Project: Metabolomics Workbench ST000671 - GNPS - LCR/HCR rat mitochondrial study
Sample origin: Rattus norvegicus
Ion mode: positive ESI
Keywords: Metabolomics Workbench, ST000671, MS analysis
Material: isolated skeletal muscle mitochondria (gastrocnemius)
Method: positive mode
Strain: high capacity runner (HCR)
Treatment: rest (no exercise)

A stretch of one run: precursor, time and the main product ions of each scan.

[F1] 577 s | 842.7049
842.714 [100] 825.533 [25] 784.574 [24] 523.470 [8] 184.072 [7] 782.498 [7] 825.653 [7] 782.475 [7] 547.479 [6] 659.495 [6]

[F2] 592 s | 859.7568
758.560 [100] 59.061 [73] 764.502 [58] 184.074 [36] 799.499 [36] 781.553 [35] 652.542 [18] 184.062 [11]

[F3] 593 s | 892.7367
892.744 [100] 547.471 [32] 827.670 [19] 875.727 [18] 601.510 [11] 577.516 [10] 623.481 [9] 857.691 [9] 623.516 [7] 832.502 [7]

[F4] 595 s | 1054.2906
1054.297 [100] 429.092 [11] 355.074 [11] 281.050 [10] 503.101 [6] 221.081 [5] 341.016 [2] 1037.289 [2] 1036.006 [2] 489.060 [1]

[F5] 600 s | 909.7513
909.763 [100] 808.588 [5] 892.754 [4] 824.677 [3] 59.062 [3] 562.473 [2] 892.701 [2] 892.781 [2] 849.657 [2] 561.489 [1]

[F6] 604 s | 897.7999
600.501 [100] 880.743 [70] 599.502 [51] 602.521 [40] 598.489 [37] 597.487 [21] 601.516 [19] 576.500 [9] 862.738 [7] 626.521 [6]

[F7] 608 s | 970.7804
970.773 [100] 625.516 [14] 623.502 [11] 651.537 [8] 845.527 [5] 621.296 [5] 852.702 [5] 845.549 [4] 875.597 [3] 935.659 [3]

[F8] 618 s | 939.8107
939.804 [100] 854.731 [23] 879.739 [5] 59.062 [3] 881.743 [2] 638.532 [1] 135.000 [1]

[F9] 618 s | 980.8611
980.857 [100] 963.720 [38] 100.112 [8] 945.804 [5] 655.480 [5] 291.226 [3] 963.798 [2] 626.525 [2] 927.775 [2] 895.736 [2]

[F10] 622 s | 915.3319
915.330 [100] 611.877 [47] 610.870 [45] 612.883 [27] 613.886 [13] 609.868 [4] 614.891 [2]

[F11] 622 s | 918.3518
613.890 [100] 918.349 [83] 614.894 [14] 612.884 [12]

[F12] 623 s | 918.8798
613.890 [100] 614.894 [23] 612.884 [8] 615.895 [1] 88.113 [1]

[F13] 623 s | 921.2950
921.298 [100] 615.898 [16] 616.899 [12] 614.894 [10] 613.893 [4] 632.860 [1] 611.874 [1] 633.866 [1]

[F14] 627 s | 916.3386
916.337 [100] 611.878 [62] 612.885 [56] 613.888 [21] 610.867 [8] 614.893 [3]

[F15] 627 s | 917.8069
612.884 [100] 613.891 [84] 614.894 [9] 611.878 [8]

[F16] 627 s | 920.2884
615.897 [100] 614.893 [89] 613.889 [44] 616.902 [5] 612.886 [3] 631.846 [1]

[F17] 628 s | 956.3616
956.359 [100] 672.531 [2] 59.067 [2] 59.061 [2]

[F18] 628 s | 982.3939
982.387 [100] 922.274 [35] 924.301 [21] 88.111 [20] 965.728 [17] 965.753 [13] 923.300 [8] 100.114 [7]

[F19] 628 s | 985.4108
985.407 [100] 88.113 [13] 637.545 [2] 89.114 [1]

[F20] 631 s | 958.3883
958.374 [100] 675.513 [10] 100.112 [7] 700.534 [7] 940.766 [5] 673.492 [4] 627.528 [4]

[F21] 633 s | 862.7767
862.783 [100] 565.517 [16] 589.519 [15] 575.500 [11] 563.502 [9] 577.520 [8] 561.490 [5] 603.531 [5] 605.553 [4] 551.516 [3]

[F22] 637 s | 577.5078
577.516 [100] 560.384 [61] 447.274 [15] 278.220 [10] 448.263 [7] 133.086 [6] 413.266 [6] 209.115 [5] 265.259 [5] 277.210 [4]

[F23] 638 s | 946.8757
946.875 [100] 88.113 [9] 642.929 [7] 643.945 [5] 644.945 [4] 641.933 [3] 611.874 [3] 100.113 [2] 610.852 [2] 610.893 [1]

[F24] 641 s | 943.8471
943.845 [100] 59.063 [4] 858.744 [3] 629.548 [3] 926.854 [2] 858.578 [1]

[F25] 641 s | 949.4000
949.398 [100] 644.940 [34] 612.883 [21] 645.945 [20] 613.890 [9] 643.928 [2] 613.854 [2] 611.879 [1] 614.893 [1]

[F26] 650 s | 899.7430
899.739 [100] 899.496 [19] 899.582 [14] 899.689 [10] 899.829 [6] 899.601 [4] 899.799 [3] 898.787 [2] 899.545 [2] 899.858 [2]

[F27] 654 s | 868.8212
868.823 [100] 581.540 [90] 580.537 [88] 579.534 [27] 253.252 [1]

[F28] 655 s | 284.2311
239.148 [100] 267.145 [70] 88.112 [36] 133.085 [23] 249.117 [21] 284.229 [20] 221.128 [19] 73.032 [15] 242.149 [11] 225.121 [9]

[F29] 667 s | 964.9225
964.917 [100] 88.113 [11] 679.566 [10] 619.603 [9] 929.827 [2] 707.587 [2] 291.228 [2] 637.544 [2] 946.675 [2] 961.762 [1]

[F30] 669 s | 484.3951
484.397 [100] 102.127 [51] 467.322 [16] 74.105 [8] 88.111 [4]

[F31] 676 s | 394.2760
88.114 [100] 150.026 [96] 221.011 [96] 151.027 [91] 333.948 [51] 334.013 [51] 116.142 [50] 291.967 [47] 149.023 [34] 100.110 [28]

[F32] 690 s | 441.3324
441.337 [100] 261.028 [22] 422.944 [18] 260.961 [16] 380.934 [12] 380.991 [10] 381.166 [8] 243.015 [8] 354.214 [7] 276.951 [7]

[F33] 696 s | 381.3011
381.295 [100] 320.953 [40] 260.956 [38] 88.114 [9] 238.933 [7] 102.126 [7] 321.015 [6] 280.097 [6] 220.915 [2] 135.004 [1]

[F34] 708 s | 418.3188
88.113 [100] 418.315 [18] 102.129 [4] 297.922 [4] 357.976 [3] 330.004 [2]

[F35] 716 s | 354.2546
88.113 [100] 268.997 [37] 319.227 [35] 186.994 [26] 225.113 [24] 207.103 [23] 271.973 [21] 102.133 [16] 269.010 [16] 293.956 [6]

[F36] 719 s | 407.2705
346.996 [100] 362.965 [68] 264.992 [44] 346.893 [17]

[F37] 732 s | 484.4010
484.401 [100] 102.128 [24] 259.978 [12] 88.113 [9] 237.082 [6] 465.973 [4] 153.920 [3] 183.153 [2] 361.234 [2] 270.276 [1]

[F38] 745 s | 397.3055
397.302 [100] 336.969 [61] 276.950 [43] 88.113 [9] 339.150 [7] 173.035 [5] 258.939 [4] 232.959 [3] 102.127 [3] 59.059 [2]

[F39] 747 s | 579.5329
579.536 [100] 579.410 [16] 579.327 [12] 579.360 [8] 579.259 [4] 579.203 [2] 579.456 [1]

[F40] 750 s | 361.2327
361.235 [100] 278.954 [11] 240.985 [10] 163.074 [7] 164.074 [5] 180.977 [4] 301.048 [4] 128.954 [3] 198.956 [3] 300.890 [2]

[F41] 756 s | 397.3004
397.295 [100] 336.966 [44] 276.952 [28] 337.002 [8] 256.965 [8] 88.113 [6] 102.130 [3] 155.033 [2] 59.063 [2] 128.949 [1]

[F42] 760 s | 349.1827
349.184 [100] 296.912 [34] 331.953 [32] 314.923 [23] 286.889 [13] 254.901 [9] 332.003 [4] 266.976 [4] 185.963 [3] 102.127 [1]

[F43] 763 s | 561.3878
561.393 [100] 544.132 [15] 501.127 [11] 501.113 [10] 413.261 [10] 543.195 [6] 231.979 [4] 404.236 [4] 288.085 [3] 501.245 [3]

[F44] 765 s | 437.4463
437.444 [100] 88.114 [71] 256.964 [57] 377.172 [56] 392.282 [36] 317.022 [28] 392.299 [24] 377.192 [19] 377.215 [19] 419.232 [15]

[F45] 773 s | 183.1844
183.184 [100] 99.053 [12] 141.107 [6] 123.073 [6] 122.954 [6] 59.061 [3] 141.918 [2]

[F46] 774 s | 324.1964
263.984 [100] 264.017 [69] 324.192 [60] 238.941 [59] 241.119 [44] 88.114 [31] 282.182 [24] 262.986 [23] 307.167 [17] 262.971 [15]

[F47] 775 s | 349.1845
349.185 [100] 296.915 [59] 314.921 [46] 331.950 [42] 244.883 [31] 254.905 [15] 286.894 [15] 277.894 [6] 266.968 [6] 332.001 [5]

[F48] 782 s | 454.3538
413.264 [100] 454.353 [34] 263.020 [8] 88.111 [4] 262.979 [3] 88.117 [3] 227.084 [2]

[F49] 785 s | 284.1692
239.148 [100] 267.144 [98] 88.113 [38] 133.084 [19] 242.146 [17] 89.060 [9] 107.968 [9] 199.180 [3] 73.029 [2]

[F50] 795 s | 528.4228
102.128 [100] 366.106 [51] 88.111 [8]

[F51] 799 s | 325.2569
88.112 [100] 325.257 [99] 264.990 [57] 264.961 [50] 238.154 [42] 242.183 [33] 223.108 [27] 266.961 [20] 102.125 [18] 222.937 [18]

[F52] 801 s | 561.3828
517.195 [100] 501.112 [79] 380.896 [34] 457.207 [19] 232.989 [13] 224.016 [13]

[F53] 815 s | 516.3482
516.353 [100] 359.210 [9] 471.326 [6] 88.113 [2] 277.215 [1]

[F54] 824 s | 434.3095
373.962 [100] 434.307 [95] 356.941 [52] 88.112 [26] 356.969 [23] 296.908 [12] 374.000 [9] 356.961 [9] 102.128 [5] 349.134 [4]

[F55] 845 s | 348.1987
331.002 [100] 262.980 [63] 98.984 [39] 276.893 [30] 348.201 [22] 252.996 [17] 176.987 [16] 254.988 [13] 183.990 [12] 294.903 [11]

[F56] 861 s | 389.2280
389.233 [100] 345.020 [84] 263.016 [67] 328.994 [12] 284.878 [5] 284.959 [5] 372.237 [5] 220.965 [4] 181.016 [2] 372.324 [2]

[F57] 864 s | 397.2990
276.948 [100] 397.300 [95] 336.968 [93] 339.148 [38] 336.913 [35] 338.981 [30] 128.950 [22] 102.128 [21] 256.969 [20] 276.900 [18]

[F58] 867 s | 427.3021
344.983 [100] 262.982 [51] 306.929 [18] 104.994 [18] 315.182 [17] 366.934 [16] 185.120 [14] 262.996 [14] 339.040 [13] 88.118 [10]

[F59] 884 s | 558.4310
558.432 [100] 88.114 [8] 541.170 [4] 413.264 [3] 134.087 [3] 429.312 [2] 471.330 [1]

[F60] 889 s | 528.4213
528.424 [100] 102.128 [29] 88.114 [4]

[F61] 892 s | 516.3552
516.348 [100] 359.206 [8] 277.212 [5] 456.229 [3] 133.087 [2] 88.115 [1]

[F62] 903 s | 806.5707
806.567 [100] 743.457 [12] 184.072 [12] 721.475 [10] 415.274 [1]

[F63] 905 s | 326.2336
88.113 [100] 265.953 [82] 107.966 [22]

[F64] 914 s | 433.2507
433.255 [100] 268.997 [10] 345.053 [9] 263.055 [7] 372.948 [3] 104.989 [2] 262.984 [2] 372.923 [1]

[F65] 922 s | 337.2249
232.970 [100] 279.084 [55] 254.983 [52] 216.949 [48] 104.991 [22] 254.146 [17] 107.965 [11]

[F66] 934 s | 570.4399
570.435 [100] 450.126 [7] 100.114 [4]

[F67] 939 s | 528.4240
102.126 [100] 88.111 [15]

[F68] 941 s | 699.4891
699.493 [100] 601.517 [19] 579.533 [12] 682.473 [1]

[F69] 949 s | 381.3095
260.959 [100] 238.927 [39] 320.931 [29] 280.100 [25] 260.937 [21] 321.186 [20] 299.008 [17] 88.115 [16] 320.950 [15] 220.915 [15]

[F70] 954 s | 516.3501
516.353 [100] 359.206 [5] 88.114 [2] 471.332 [2] 89.062 [1] 165.089 [1]

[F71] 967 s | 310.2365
310.236 [100] 293.172 [28] 88.115 [26] 265.985 [11] 181.085 [5] 107.969 [3]

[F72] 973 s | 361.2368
361.236 [100] 240.984 [24] 301.030 [5] 128.950 [4] 256.999 [4] 301.045 [3] 278.953 [3] 180.977 [1] 164.079 [1] 80.948 [1]

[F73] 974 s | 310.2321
293.170 [100] 249.979 [92] 293.186 [83] 88.113 [82] 181.085 [74] 80.948 [64] 237.114 [60] 268.124 [53] 167.082 [38] 163.087 [37]

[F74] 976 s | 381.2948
381.295 [100] 260.956 [39] 320.947 [26] 260.972 [25] 238.930 [22] 320.930 [14] 218.946 [10] 88.114 [9] 280.105 [8] 260.890 [6]

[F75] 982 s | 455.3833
414.269 [100] 88.112 [9] 334.979 [5] 102.127 [3]

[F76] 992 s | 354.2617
354.260 [100] 88.111 [28] 207.102 [12] 319.228 [10] 107.966 [6] 271.974 [5] 133.982 [4] 336.948 [4] 250.017 [3] 186.988 [3]

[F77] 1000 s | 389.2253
389.229 [100] 345.020 [81] 263.017 [75] 328.939 [11] 220.968 [9] 328.998 [8] 181.048 [6] 302.981 [6] 105.031 [5] 104.993 [3]

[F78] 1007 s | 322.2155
262.980 [100] 322.219 [42] 239.148 [29] 104.990 [17] 100.112 [9] 261.983 [5]

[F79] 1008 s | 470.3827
470.382 [100] 88.112 [15] 453.369 [4] 385.166 [3] 410.012 [3] 409.994 [2] 83.084 [2] 289.947 [1]

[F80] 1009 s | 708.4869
708.485 [100] 691.460 [16] 277.220 [3] 177.114 [2] 88.111 [2] 309.192 [2] 579.319 [2] 648.269 [1] 133.087 [1] 648.157 [1]

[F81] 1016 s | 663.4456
663.454 [100] 495.269 [26] 607.384 [20] 551.333 [13] 439.212 [10] 576.414 [5] 607.408 [4] 102.125 [3]

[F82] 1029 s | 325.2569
325.255 [100] 88.113 [61] 264.982 [19] 161.022 [12] 223.111 [10]

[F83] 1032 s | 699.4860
699.492 [100] 601.514 [20] 579.534 [11] 639.230 [2] 579.562 [1]

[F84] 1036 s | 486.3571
486.352 [100] 88.113 [17] 413.260 [2]

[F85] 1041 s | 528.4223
528.426 [100] 102.128 [20] 88.112 [2]

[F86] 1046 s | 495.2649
413.266 [100] 374.936 [3] 102.127 [2]

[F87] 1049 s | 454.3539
413.268 [100] 454.361 [17] 88.112 [6] 263.019 [5] 102.124 [1]

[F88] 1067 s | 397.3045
397.310 [100] 59.065 [29] 336.984 [26] 256.966 [23] 338.963 [20] 336.952 [20] 128.954 [12] 271.001 [12] 296.193 [9] 353.012 [7]

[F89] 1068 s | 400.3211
383.280 [100] 271.153 [88] 88.113 [26] 165.091 [10] 121.066 [9] 209.116 [6] 327.204 [6] 177.113 [6] 277.217 [5] 313.189 [4]

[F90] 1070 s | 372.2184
355.108 [100] 355.200 [54] 327.207 [42] 133.085 [15] 286.988 [10] 128.951 [9] 88.114 [9] 222.915 [8] 242.114 [7] 227.195 [7]

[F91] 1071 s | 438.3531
438.356 [100] 100.114 [27] 375.027 [4] 351.228 [4] 127.089 [3] 88.113 [1]

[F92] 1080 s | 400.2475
383.279 [100] 271.152 [60] 400.250 [16] 88.111 [12] 339.963 [11] 88.115 [11] 339.986 [7] 219.926 [4] 209.124 [4] 133.081 [3]

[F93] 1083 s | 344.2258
327.009 [100] 327.076 [92] 98.984 [44] 327.198 [25] 250.993 [22] 174.989 [19] 174.998 [8] 215.026 [7] 251.007 [7] 283.970 [6]

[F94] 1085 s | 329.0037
329.004 [100] 98.984 [28] 176.992 [21] 174.998 [19] 250.999 [9] 253.009 [8] 252.995 [5]

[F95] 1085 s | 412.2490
100.113 [100] 55.057 [13]

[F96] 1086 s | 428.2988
428.301 [100] 271.154 [27] 88.110 [10] 102.128 [9] 100.110 [9] 299.155 [7] 383.285 [6] 277.218 [4] 121.069 [3] 165.090 [2]

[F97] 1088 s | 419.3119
358.964 [100] 298.949 [64] 216.947 [42] 419.317 [34] 338.978 [28] 359.047 [27] 234.923 [25] 256.966 [23] 358.997 [23] 278.970 [20]

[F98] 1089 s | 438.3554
438.356 [100] 256.964 [36] 257.962 [31] 230.895 [8] 318.015 [7] 257.981 [6] 317.984 [5] 316.001 [5] 100.108 [4]

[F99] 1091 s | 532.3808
532.383 [100] 515.353 [26] 403.232 [10] 133.082 [3]

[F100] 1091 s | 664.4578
664.456 [100] 647.438 [12] 647.463 [8] 277.210 [6] 535.331 [5] 647.411 [4] 131.073 [2] 233.195 [2] 177.116 [1]

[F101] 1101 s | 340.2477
340.243 [100] 257.972 [24] 256.964 [24] 211.095 [22] 158.991 [19] 84.081 [14] 219.918 [14] 159.036 [13] 281.160 [10] 211.107 [10]

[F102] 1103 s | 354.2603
354.258 [100] 231.948 [14] 319.243 [11] 252.139 [5]

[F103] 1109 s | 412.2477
412.245 [100] 100.113 [45] 338.961 [6] 83.086 [4] 88.111 [2]

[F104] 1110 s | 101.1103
101.110 [100] 84.089 [36] 56.060 [32] 59.062 [20] 55.058 [15] 83.086 [4] 54.043 [3]

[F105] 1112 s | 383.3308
383.326 [100] 322.988 [79] 130.931 [28] 339.007 [27] 218.947 [22] 256.963 [21] 172.976 [19] 260.996 [15] 180.977 [15] 216.965 [15]

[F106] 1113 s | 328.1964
328.193 [100] 283.176 [84] 311.165 [65] 98.987 [27] 174.987 [23] 133.089 [16] 311.184 [12] 293.156 [12] 177.111 [11] 73.029 [10]

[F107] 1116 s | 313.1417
149.022 [100] 313.144 [84] 91.055 [46] 205.082 [18] 183.095 [6] 239.062 [5] 234.892 [5] 228.901 [2] 205.099 [2]

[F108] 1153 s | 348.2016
331.001 [100] 98.984 [40] 252.997 [30] 176.987 [13] 174.990 [12] 254.996 [11] 113.058 [6] 113.066 [3] 177.002 [2] 88.113 [2]

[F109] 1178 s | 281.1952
281.193 [100] 161.031 [59] 160.997 [55] 194.925 [53] 98.975 [39] 236.927 [31] 159.036 [29] 100.971 [22] 221.055 [22] 236.940 [20]
